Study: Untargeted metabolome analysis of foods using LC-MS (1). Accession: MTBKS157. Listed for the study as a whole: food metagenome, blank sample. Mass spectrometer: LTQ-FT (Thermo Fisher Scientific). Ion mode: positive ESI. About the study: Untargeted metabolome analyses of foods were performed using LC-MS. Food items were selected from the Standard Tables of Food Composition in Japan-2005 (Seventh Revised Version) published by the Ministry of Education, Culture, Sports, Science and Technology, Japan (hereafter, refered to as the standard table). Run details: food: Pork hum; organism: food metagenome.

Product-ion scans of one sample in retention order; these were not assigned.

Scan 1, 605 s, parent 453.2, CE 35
227.1	100
210.1	10
228.2	7
444.7	2

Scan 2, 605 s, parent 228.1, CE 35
211.1	100
210.0	38
181.1	8
139.0	5
157.1	5
137.9	3
110.0	3
111.0	3
180.2	2
193.1	2
156.0	2
182.2	1
183.0	1

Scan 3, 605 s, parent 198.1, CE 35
180.0	100
152.0	31
110.0	15
156.1	14
137.9	5

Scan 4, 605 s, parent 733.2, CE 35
507.2	100
506.1	67
661.3	2
697.1	2
462.0	2
714.2	1
416.2	1
485.4	1

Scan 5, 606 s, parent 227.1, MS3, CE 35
210.1	100
209.1	33
180.0	7
137.9	7
156.1	6
110.0	6
192.0	2
181.2	1

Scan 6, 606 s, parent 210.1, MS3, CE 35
192.0	100
164.2	48
110.0	12
137.9	9

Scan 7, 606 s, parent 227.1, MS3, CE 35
210.0	100
209.0	33
180.1	9
110.0	8
156.0	6
137.7	4
192.1	2

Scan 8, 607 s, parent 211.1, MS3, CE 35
193.1	100
165.1	61
111.0	17
163.9	9
109.9	9
139.0	3
138.0	3

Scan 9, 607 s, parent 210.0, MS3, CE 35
181.0	100
182.1	24
193.1	18
192.1	16
164.1	9
111.1	8
180.0	7
110.1	7
153.2	5
154.3	2
155.0	2

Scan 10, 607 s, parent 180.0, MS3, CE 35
151.9	100

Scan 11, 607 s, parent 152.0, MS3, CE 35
110.0	100
134.0	10

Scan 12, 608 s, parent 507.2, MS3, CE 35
463.3	100
419.3	84
489.2	54
445.3	41
436.1	36
390.2	16
490.1	12
418.4	11
236.9	6
417.5	6
416.3	5
392.1	5
402.4	3
370.1	3
254.9	3
401.3	3
346.6	2
308.2	2
281.2	2
263.2	1
280.0	1

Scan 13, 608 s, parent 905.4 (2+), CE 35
565.9	100
1785.0	90
635.0	52
870.9	44
1766.1	30
1794.8	19
1807.3	15
1791.6	12
1727.5	11
1518.3	9

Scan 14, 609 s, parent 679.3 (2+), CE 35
661.3	100
550.6	57
1322.7	50
524.4	35
595.4	35
643.0	30
641.3	20

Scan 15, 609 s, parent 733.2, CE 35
507.2	100
506.1	40
462.4	3
463.3	3
714.4	2
418.0	2
489.2	2

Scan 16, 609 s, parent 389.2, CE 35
371.2	100
353.1	52
335.2	50
305.2	48
227.1	4

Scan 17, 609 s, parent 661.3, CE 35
435.2	100
597.2	4
514.5	4
555.7	4
385.1	4
417.2	2
335.6	2

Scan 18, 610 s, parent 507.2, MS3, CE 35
463.2	100
419.3	68
489.2	27
436.1	17
370.1	13
445.4	12
418.4	12
390.2	11
281.0	7
181.1	7
237.0	6
401.7	6
490.0	5
427.1	4
207.9	2
472.0	2
353.0	2
402.6	2
263.0	2
352.1	1
434.2	1
460.1	1

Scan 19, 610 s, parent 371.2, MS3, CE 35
335.2	100
305.3	93
353.1	65
293.1	3
317.3	3
210.1	2
227.0	1
277.1	1
248.1	1
240.8	1

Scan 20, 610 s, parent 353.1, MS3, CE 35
335.2	100
305.1	54
317.2	11
237.0	4
210.1	2
227.3	2
150.2	2
271.2	1
305.7	1
192.0	1
109.9	1
156.2	1
198.0	1

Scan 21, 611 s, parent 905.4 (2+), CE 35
887.5	100
1721.6	86
821.8	85
1771.9	63
357.4	43
1797.1	40
1803.5	19
1425.6	14

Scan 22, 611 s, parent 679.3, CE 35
661.5	100
453.4	34
670.6	28
469.2	16
336.8	15
614.9	10
407.8	7

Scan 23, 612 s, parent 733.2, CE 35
507.1	100
506.2	28
571.1	3
507.9	3
463.1	3
419.3	3
599.8	3
570.0	2
603.7	1
697.5	1

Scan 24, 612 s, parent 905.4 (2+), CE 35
1809.4	100
707.9	41
1793.6	32
818.6	16
1056.5	12
1788.6	10
1673.6	8

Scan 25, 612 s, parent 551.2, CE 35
515.2	100
533.2	89
335.2	74
305.1	68
227.2	7
325.2	7
497.3	6
353.1	6
317.3	2
389.1	1
452.7	1

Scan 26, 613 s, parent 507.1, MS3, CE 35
463.2	100
419.3	62
281.1	26
445.4	24
390.1	18
489.3	15
490.1	14
436.2	10
416.2	7
370.3	6
418.3	5
446.4	5
427.2	5
402.3	3
462.2	2
361.4	2
373.5	2
279.3	2
460.2	2
153.3	1

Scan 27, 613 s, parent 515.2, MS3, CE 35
335.3	100
305.2	51
497.4	16
317.1	6
198.1	5
209.9	2
254.9	2
353.1	2
244.0	1

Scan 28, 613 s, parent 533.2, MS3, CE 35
335.1	100
305.2	86
515.2	66
497.3	8
353.2	5
227.0	4
317.1	4
210.1	3
167.9	2
437.3	1

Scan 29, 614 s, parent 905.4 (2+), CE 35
1787.2	100
1782.1	89
795.4	64
1065.3	56
1418.7	50
1635.9	47
726.6	42
1789.9	39
643.2	28
1766.2	25
773.6	24
1740.0	21
1715.2	15

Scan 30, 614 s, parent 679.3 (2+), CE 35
957.8	100
661.3	94
408.7	72
456.6	68
273.0	64
660.7	63
453.0	37
1297.8	34
496.5	33

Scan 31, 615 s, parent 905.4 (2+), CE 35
1450.8	100
1802.2	41
1063.9	36
1752.9	35
1392.8	33
509.8	33
861.1	20
1756.8	16
1631.2	12
667.4	12
312.9	10
1201.5	10
1797.8	9
1463.8	9
1643.5	9
1776.5	6
1761.7	6
1682.0	6

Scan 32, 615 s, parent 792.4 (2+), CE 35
566.4	100
688.1	88
544.9	74
598.2	69
564.9	65
1510.4	25

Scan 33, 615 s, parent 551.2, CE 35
515.3	100
533.2	71
335.2	60
305.1	58
227.1	6
497.3	5
325.2	5
452.8	4
317.2	2
353.3	2
389.2	2
371.3	1
414.1	1

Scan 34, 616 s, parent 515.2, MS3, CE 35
335.3	100
305.1	56
317.2	11
353.2	10
497.4	10
210.1	6
271.1	4
155.8	3
287.2	2
289.3	2
167.7	1

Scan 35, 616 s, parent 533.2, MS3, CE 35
305.2	100
515.1	67
335.2	63
497.5	5
227.2	3
353.5	2
378.5	2
488.4	2
316.7	1

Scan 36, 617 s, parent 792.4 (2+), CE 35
323.2	100
565.4	98
327.2	70
566.6	18

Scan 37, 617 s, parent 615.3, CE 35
389.1	100
516.5	11
371.1	7
353.3	7
597.5	6
464.7	3
232.3	3

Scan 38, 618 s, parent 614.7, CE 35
388.4	100
562.5	59
597.3	42
322.5	13
384.4	9
467.0	6
567.9	5
468.4	4

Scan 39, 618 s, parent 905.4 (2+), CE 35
1762.5	100
834.0	24
1786.5	20
1807.3	12
1761.8	11
1641.8	7
888.6	6
1515.9	5
1696.0	4
933.0	4
748.4	4
1686.5	3
1756.6	3
1748.9	2

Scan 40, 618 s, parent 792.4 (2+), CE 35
601.9	100
507.6	50
677.4	33
1379.9	28
1146.2	24
1144.7	21
749.8	19
630.1	14

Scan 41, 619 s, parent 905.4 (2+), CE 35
1799.8	100
1805.9	21
846.2	8
1737.7	7
1662.2	6
430.7	6
709.6	5
1792.5	5
818.8	5
295.2	4
422.6	3
870.2	3
1429.3	2
1750.2	2
1723.7	2
1720.6	2
1736.3	1
687.6	1
286.5	1

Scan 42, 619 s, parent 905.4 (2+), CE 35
1668.2	100
1774.2	78
1784.2	63
1139.2	43
677.5	39
1697.2	37
985.9	34
1810.1	15
1741.6	13
1800.0	12
680.0	10
679.3	10
1802.3	8
1763.0	8
1755.3	7
703.6	7

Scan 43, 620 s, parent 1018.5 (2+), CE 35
1983.4	100
1982.5	62
1963.6	53
1919.5	50
1971.3	48
1966.9	35
1928.4	30
1998.0	30
1968.4	26
1944.8	25
1862.4	20
1905.5	15
1986.7	14
1947.5	11
1964.7	11
1926.8	10
1995.5	10
1977.3	9
1931.9	8
1989.4	8
1953.8	7
1960.0	7

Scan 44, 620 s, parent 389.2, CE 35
371.1	100
353.2	52
305.1	50
335.2	48
227.1	2
317.2	2

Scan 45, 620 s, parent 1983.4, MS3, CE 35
1931.0	100
1963.7	77
1958.7	66
1837.6	61
1969.1	60
1903.3	56
1800.9	37
1977.6	30
1928.7	29
1946.0	27
1976.6	27
1965.3	23
1955.3	19
1882.4	19
1911.0	18
1949.5	18
1980.2	17
1947.8	17
1870.1	13
1896.3	13
1971.0	13
1916.8	12

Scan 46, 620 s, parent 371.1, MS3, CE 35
305.2	100
335.2	91
353.1	66
317.2	5
227.0	3
210.0	2
293.1	2

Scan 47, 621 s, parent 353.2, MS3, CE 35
335.2	100
305.2	49
317.3	8
156.0	3
269.1	3
216.2	2
237.2	1
180.1	1

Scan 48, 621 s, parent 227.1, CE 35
210.0	100
209.1	25
180.0	11
137.9	8
156.1	5
110.0	5
192.0	3

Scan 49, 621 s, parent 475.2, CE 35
249.2	100
458.4	3
319.3	1
457.2	1

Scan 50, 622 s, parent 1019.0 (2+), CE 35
1973.4	100
1888.5	94
1987.7	39
1963.9	26
1937.2	12
1854.4	10
1978.2	10
1969.3	6
1918.1	6
1976.6	6
1979.4	6
1885.5	6
1706.6	5
1853.5	4
1990.7	4
1985.5	4
1781.2	4
1932.1	4
1929.1	4
1998.6	3
770.4	3
1956.8	3

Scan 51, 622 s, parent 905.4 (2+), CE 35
1744.1	100
1542.0	83
653.7	78
1493.1	47
816.5	45
774.4	35
888.4	29
699.3	27
793.5	20
1783.1	19
1122.0	17
628.8	17
492.4	17
1746.1	10
547.8	10
1750.0	8
1804.0	8
679.2	8
897.7	7
1487.3	6
792.9	6

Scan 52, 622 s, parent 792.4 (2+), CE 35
695.3	100
775.5	99
664.3	77
778.7	74
518.4	67
1545.7	51
912.2	47
507.5	47
548.0	42
532.6	38
1126.8	38
646.7	34
735.3	33
565.2	30
1259.3	24
392.8	22
677.4	18
799.3	18
552.1	17
533.6	16
310.7	11
828.0	11

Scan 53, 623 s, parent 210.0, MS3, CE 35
192.0	100
164.0	70
109.9	24
137.9	9
155.9	1

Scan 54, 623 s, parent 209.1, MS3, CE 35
180.0	100
181.1	21
192.0	12
154.1	6
110.0	4
152.0	3

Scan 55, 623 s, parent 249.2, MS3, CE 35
112.0	100
232.1	66
178.0	17
159.9	9
176.8	2
231.1	1
186.8	1
131.8	1

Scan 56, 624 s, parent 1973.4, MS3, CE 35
1939.7	100
1903.4	75
1938.6	52
1913.9	42
1927.1	41
1942.7	38
1856.8	28
1908.8	27
1930.9	20
1922.3	18
1870.6	16
1959.0	16
1945.9	12
1888.1	11
1763.1	9
1862.8	8
1634.4	8
1905.9	8
1797.7	8
1956.4	7
1868.1	7
1925.9	6

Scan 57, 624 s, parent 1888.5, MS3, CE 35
1885.5	100
1737.6	40
1869.6	30
1846.7	26
1785.2	13
1830.7	12
1789.8	10
1826.9	9
1783.3	9
1809.8	7
1722.0	5
1616.1	4
1863.8	4
1876.7	3
1733.8	3
1857.8	3
1867.0	3
1665.3	3
1815.9	3

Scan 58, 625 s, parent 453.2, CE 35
227.1	100
210.0	9
209.1	2

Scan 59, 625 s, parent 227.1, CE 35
210.1	100
209.1	32
180.0	9
138.0	7
110.0	6
156.1	5
192.0	2
181.1	1

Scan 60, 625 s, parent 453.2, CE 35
227.2	100
285.1	20
228.2	17
210.1	6
209.2	4
286.1	3
410.5	3
435.6	2
271.4	2
165.1	2
432.6	2
157.2	2
153.9	1
316.1	1
155.9	1
211.1	1

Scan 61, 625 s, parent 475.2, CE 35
249.1	100

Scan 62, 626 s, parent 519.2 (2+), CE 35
271.1	100
253.1	8
254.1	3
501.2	3
502.3	3
448.3	2
272.1	2
198.1	1
293.1	1

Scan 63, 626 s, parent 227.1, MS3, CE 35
210.1	100
209.0	28
180.0	10
110.0	7
156.1	7
137.9	6
192.1	2
181.1	1
